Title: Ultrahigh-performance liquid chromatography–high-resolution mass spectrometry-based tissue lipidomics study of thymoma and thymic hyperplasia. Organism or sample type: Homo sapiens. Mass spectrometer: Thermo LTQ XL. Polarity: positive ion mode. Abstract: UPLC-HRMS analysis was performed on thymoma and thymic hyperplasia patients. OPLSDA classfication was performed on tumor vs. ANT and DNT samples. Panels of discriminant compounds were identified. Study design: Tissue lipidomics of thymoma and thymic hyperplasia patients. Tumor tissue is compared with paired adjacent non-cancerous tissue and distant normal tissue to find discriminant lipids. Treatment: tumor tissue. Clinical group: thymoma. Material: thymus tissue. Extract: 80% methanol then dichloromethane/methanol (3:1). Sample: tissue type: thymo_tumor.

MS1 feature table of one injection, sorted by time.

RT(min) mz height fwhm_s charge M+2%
1.39 526.291 1.1e5 9 - -
1.40 102.127 1.3e5 6 - -
1.40 308.294 3.0e4 8 - -
1.40 589.563 1.8e4 12 1 -
1.40 560.368 1.7e4 8 - -
1.42 148.060 1.1e5 29 1 -
1.42 302.305 8.4e4 19 1 -
1.43 396.291 2.1e4 7 - -
1.43 628.191 1.6e4 8 1 -
1.45 432.237 1.3e5 11 - -
1.47 162.112 1.2e5 14 1 -
1.47 118.086 1.1e5 10 - -
1.48 460.268 8.0e4 15 1 -
1.48 262.252 2.9e4 6 1 -
1.48 536.405 1.9e4 7 1 -
1.48 391.403 1.7e4 6 1 -
1.52 130.086 2.0e4 188 - -
1.53 100.075 1.2e5 35 1 -
1.53 456.403 3.9e4 7 1 -
1.53 482.418 2.2e4 7 1 -
1.53 172.133 1.7e4 96 - -
1.53 725.518 1.6e4 6 2 -
1.55 132.101 1.4e5 6 - -
1.55 703.505 1.8e4 8 2 -
1.57 356.326 1.4e4 6 1 -
1.58 132.101 1.3e5 7 - -
1.60 681.492 2.5e4 6 2 -
1.60 468.342 1.9e4 5 1 -
1.60 476.407 1.7e4 5 1 -
1.62 145.169 5.5e4 19 - -
1.62 130.158 2.3e4 18 - -
1.62 139.122 1.7e4 15 - -
1.64 115.122 5.1e4 17 1 -
1.64 659.479 2.7e4 6 2 -
1.64 116.143 1.9e4 17 - -
1.66 111.091 5.4e4 42 1 -
1.66 311.013 3.1e4 17 - -
1.66 250.956 2.3e4 11 - -
1.66 436.340 1.8e4 15 - -
1.66 100.111 1.7e4 16 - -
1.67 177.033 9.0e4 22 - -
1.67 637.466 3.9e4 5 2 -
1.67 125.107 1.8e4 19 - -
1.69 500.465 5.0e4 6 1 -
1.71 615.453 2.6e4 6 2 -
1.73 565.565 1.2e5 5 1 -
1.73 358.276 4.0e4 6 1 -
1.73 355.331 1.9e4 5 - -
1.75 344.261 9.8e4 8 1 -
1.75 492.351 6.5e4 7 1 -
1.76 370.276 1.7e4 8 - -
1.78 301.321 1.0e5 9 1 -
1.78 306.276 6.4e4 6 1 -
1.78 615.578 3.4e4 5 1 -
1.78 105.042 3.1e4 6 - -
1.78 310.319 1.7e4 4 1 -
1.80 578.416 8.7e4 7 1 3
1.80 348.265 6.9e4 6 1 6
1.80 536.369 5.8e4 7 1 -
1.80 1182.062 2.9e4 5 1 25
1.80 1156.047 1.6e4 5 1 36
1.80 196.803 1.4e4 12 - -
1.81 641.593 8.8e4 6 1 5
1.81 283.274 5.2e4 6 1 -
1.81 552.400 3.5e4 8 1 -
1.83 591.581 5.8e4 14 1 22
1.83 571.427 1.5e4 8 2 -
1.90 355.367 4.1e4 11 1 -
1.93 102.127 1.5e5 8 - -
1.93 336.325 6.8e4 7 1 -
1.93 527.400 1.5e4 7 2 -
1.95 645.627 2.6e4 7 1 11
1.96 490.423 5.8e4 10 1 -
1.96 510.353 1.6e4 8 1 -
2.00 118.086 9.5e4 12 - -
2.00 747.590 6.5e4 5 1 6
2.00 763.563 5.2e4 6 1 9
2.00 681.594 3.7e4 7 1 6
2.00 381.296 3.5e4 6 1 -
2.02 741.580 4.6e4 7 1 8
2.02 742.634 3.0e4 8 1 11
2.02 376.341 2.6e4 9 1 -
2.03 429.278 4.0e4 10 1 -
2.03 489.335 2.2e4 10 1 -
2.03 398.307 1.7e4 8 1 -
2.07 177.033 8.8e4 5 - -
2.07 770.665 3.8e4 7 1 10
2.09 132.101 1.1e5 10 - -
2.09 300.271 5.1e4 8 1 -
2.14 162.112 3.3e4 46 - -
2.16 118.086 1.0e5 8 - -
2.16 113.107 7.2e4 22 - -
2.16 460.268 3.0e4 47 1 -
2.16 904.690 1.5e4 9 1 -
2.18 326.287 1.5e4 8 1 -
2.25 103.850 1.7e4 8 - -
2.29 104.106 1.3e5 6 - -
2.29 118.086 9.6e4 6 - -
2.29 290.284 3.3e4 8 1 -
2.31 174.160 7.7e4 73 - -
